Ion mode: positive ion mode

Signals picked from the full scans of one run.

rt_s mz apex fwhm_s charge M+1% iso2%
1059 780.885 1.9e1 4 - - -
1059 520.474 1.7e1 5 - - -
1059 689.668 1.6e1 5 - - -
1060 644.612 3.7e1 4 - - -
1060 1210.733 2.7e1 8 - - -
1060 1045.760 2.5e1 4 - - -
1060 522.489 2.4e1 6 - - -
1060 563.521 2.0e1 5 - - -
1060 1278.711 3.3e1 4 - - -
1060 684.645 2.7e1 11 - - -
1060 1414.696 2.5e1 3 - - -
1060 668.616 2.5e1 5 - - -
1060 1076.762 2.5e1 4 - - -
1060 1317.699 2.1e1 4 - - -
1060 689.690 1.4e1 5 - - -
1061 662.667 4.6e1 5 - - -
1061 1221.765 4.4e1 8 - - -
1061 1013.829 4.2e1 6 - - -
1061 651.654 2.6e1 5 - - -
1061 597.617 2.4e1 5 - - -
1061 447.900 1.7e1 5 - - -
1061 1315.745 1.6e1 6 - - -
1061 840.825 1.3e1 4 - - -
1061 1074.742 4.0e1 10 - - -
1061 1149.801 3.7e1 5 - - -
1061 839.840 2.9e1 3 - - -
1061 735.793 1.9e1 7 - - -
1061 644.910 1.5e1 5 - - -
1062 610.627 4.9e1 3 - - -
1062 945.839 4.9e1 8 - - -
1062 1217.784 3.6e1 7 - - -
1062 1142.739 3.5e1 9 - - -
1062 1222.743 3.4e1 15 - - -
1062 690.692 3.4e1 10 - - -
1062 1382.747 3.0e1 4 - - -
1062 633.621 2.4e1 3 - - -
1062 1178.765 4.7e1 6 - - -
1062 674.663 4.5e1 5 - - -
1062 1081.808 4.5e1 6 - - -
1062 550.539 4.3e1 4 - - -
1062 540.552 4.1e1 10 - - -
1062 652.670 3.4e1 2 - - -
1062 1210.715 2.9e1 5 - - -
1062 672.631 2.9e1 6 - - -
1062 1278.688 2.8e1 3 - - -
1062 635.877 2.6e1 5 - - -
1062 680.675 2.4e1 5 - - -
1062 570.593 2.3e1 11 - - -
1062 294.944 2.1e1 9 - - -
1062 541.562 1.9e1 5 - - -
1063 441.299 4.3e1 5 - - -
1063 273.166 3.4e1 4 - - -
1063 977.782 2.9e1 11 - - -
1063 522.504 2.7e1 4 - - -
1063 1518.732 2.4e1 7 - - -
1063 614.556 2.4e1 5 - - -
1063 1249.729 2.2e1 9 - - -
1063 1113.756 2.1e1 6 - - -
1063 1586.725 2.0e1 5 - - -
1063 1223.721 1.8e1 3 - - -
1063 1211.749 1.2e1 3 - - -
1063 1286.789 1.2e1 5 - - -
1063 590.562 5.0e1 11 1 56 -
1063 1246.760 4.4e1 10 - - -
1063 660.645 4.2e1 6 1 61 -
1063 630.592 4.2e1 9 - - -
1063 588.544 3.4e1 3 - - -
1063 1215.770 2.5e1 2 - - -
1063 1216.740 2.4e1 6 - - -
1063 841.808 2.2e1 5 - - -
1063 523.501 2.0e1 5 - - -
1063 559.497 2.0e1 7 - - -
1063 498.505 1.8e1 5 - - -
1064 1178.783 4.9e1 8 - - -
1064 616.579 4.6e1 12 - - -
1064 579.556 4.5e1 6 - - -
1064 1006.758 4.3e1 9 - - -
1064 658.626 4.2e1 5 - - -
1064 677.673 2.5e1 4 - - -
1064 575.526 2.5e1 7 - - -
1064 670.618 2.4e1 6 - - -
1064 822.521 5.0e1 6 - - -
1064 638.659 4.1e1 4 - - -
1064 586.538 2.7e1 8 - - -
1064 583.604 2.7e1 9 - - -
1064 666.676 2.6e1 5 - - -
1064 549.514 2.5e1 3 - - -
1064 539.530 2.3e1 9 - - -
1064 558.502 2.0e1 9 - - -
1065 582.594 5.0e1 7 - - -
1065 576.545 4.8e1 6 - - -
1065 877.852 4.8e1 11 - - -
1065 562.528 4.6e1 10 - - -
1065 1221.744 3.5e1 4 - - -
1065 688.678 3.4e1 13 - - -
1065 625.656 2.7e1 5 - - -
1065 675.671 2.2e1 8 - - -
1065 531.458 1.9e1 5 - - -
1065 642.587 3.1e1 5 - - -
1065 663.664 2.8e1 2 - - -
1065 508.489 2.3e1 4 - - -
1065 510.498 2.3e1 3 - - -
1065 496.486 2.3e1 4 - - -
1065 242.925 2.2e1 5 - - -
1065 970.728 2.1e1 4 - - -
1066 550.528 5.1e1 5 - - -
1066 664.661 4.3e1 3 - - -
1066 273.170 4.3e1 7 - - -
1066 644.605 3.2e1 3 - - -
1066 512.521 2.9e1 3 - - -
1066 667.703 2.4e1 4 - - -
1066 1045.778 2.2e1 3 - - -
1066 599.524 1.9e1 5 - - -
1066 601.549 1.6e1 2 - - -
1066 574.530 4.5e1 11 - - -
1066 637.643 3.4e1 4 - - -
1066 607.600 3.3e1 12 - - -
1066 595.606 3.3e1 4 - - -
1066 1421.823 2.9e1 3 - - -
1066 692.708 2.8e1 4 - - -
1066 589.553 2.5e1 3 - - -
1066 563.532 2.5e1 3 - - -
1066 217.108 1.8e1 7 - - -
1067 105.955 4.6e1 4 - - -
1067 229.140 2.9e1 5 - - -
1067 647.615 2.8e1 6 - - -
1067 217.102 1.5e1 6 - - -
1067 632.604 5.0e1 4 1 58 -
1067 577.552 3.7e1 9 - - -
1067 554.564 3.7e1 8 - - -
1067 591.574 2.9e1 2 - - -
1067 560.514 2.9e1 6 - - -
1069 190.984 5.1e1 2 - - -
1069 102.509 4.6e1 3 - - -
1069 313.901 4.2e1 2 - - -
1070 137.967 5.1e1 5 - - -
1070 360.814 3.3e1 4 - - -
1070 475.722 3.7e1 3 - - -
1070 158.005 3.0e1 3 - - -
1070 108.963 2.7e1 7 - - -
1071 145.932 4.8e1 8 - - -
1071 259.887 4.6e1 4 - - -
1071 124.964 3.1e1 3 - - -
1072 215.891 2.3e1 6 - - -
1072 245.870 4.9e1 3 - - -
1072 446.722 3.6e1 5 - - -
1073 370.829 5.0e1 4 - - -
1073 139.469 1.7e1 6 - - -
1073 413.741 4.7e1 3 - - -
1073 314.818 4.2e1 4 - - -
1073 312.812 4.1e1 3 - - -
1073 174.957 3.0e1 7 - - -
1073 272.888 3.0e1 3 - - -
1073 414.744 2.5e1 3 - - -
1073 300.904 2.3e1 4 - - -
1073 212.885 2.1e1 4 - - -
1073 699.537 1.2e1 3 - - -
1074 133.930 2.0e1 4 - - -
1074 348.791 1.7e1 3 - - -
1074 444.725 1.7e1 4 - - -
1074 384.742 1.4e1 5 - - -
1074 201.977 3.9e1 3 - - -
1075 140.957 2.7e1 4 - - -
1075 508.718 1.8e1 4 - - -
1075 149.989 1.4e1 5 - - -
1075 158.008 1.3e1 7 - - -
1076 259.890 4.6e1 4 - - -
1076 434.717 3.1e1 3 - - -
1076 109.021 2.0e1 7 - - -
1076 117.933 1.7e1 7 - - -
1076 313.901 1.0e1 6 - - -
1076 156.969 4.5e1 9 - - -
1076 126.965 4.3e1 4 - - -
1076 110.520 3.7e1 10 - - -
1076 304.890 3.7e1 6 - - -
1076 256.894 2.7e1 4 - - -
1076 140.998 1.7e1 5 - - -
1077 110.522 2.4e1 4 - - -
1078 143.965 3.4e1 10 - - -
1078 185.919 2.2e1 4 - - -
1078 155.990 2.2e1 8 - - -
1078 405.795 2.2e1 5 - - -
1078 173.949 1.0e1 5 - - -
1078 350.871 3.7e1 4 - - -
1078 455.772 2.5e1 7 - - -
1078 415.758 2.4e1 7 - - -
1078 426.850 1.9e1 4 - - -
1078 153.987 1.7e1 3 - - -
1078 125.475 1.6e1 3 - - -
1078 422.772 1.6e1 5 - - -
1078 201.007 1.5e1 3 - - -
1078 199.983 1.5e1 7 - - -
1079 144.986 3.0e1 11 - - -
1079 146.978 2.8e1 7 - - -
1079 140.961 2.2e1 5 - - -
1079 133.970 2.0e1 3 - - -
1079 185.922 1.7e1 3 - - -
1079 503.758 1.7e1 4 - - -
1080 131.973 2.3e1 12 - - -
1080 136.462 1.7e1 9 - - -
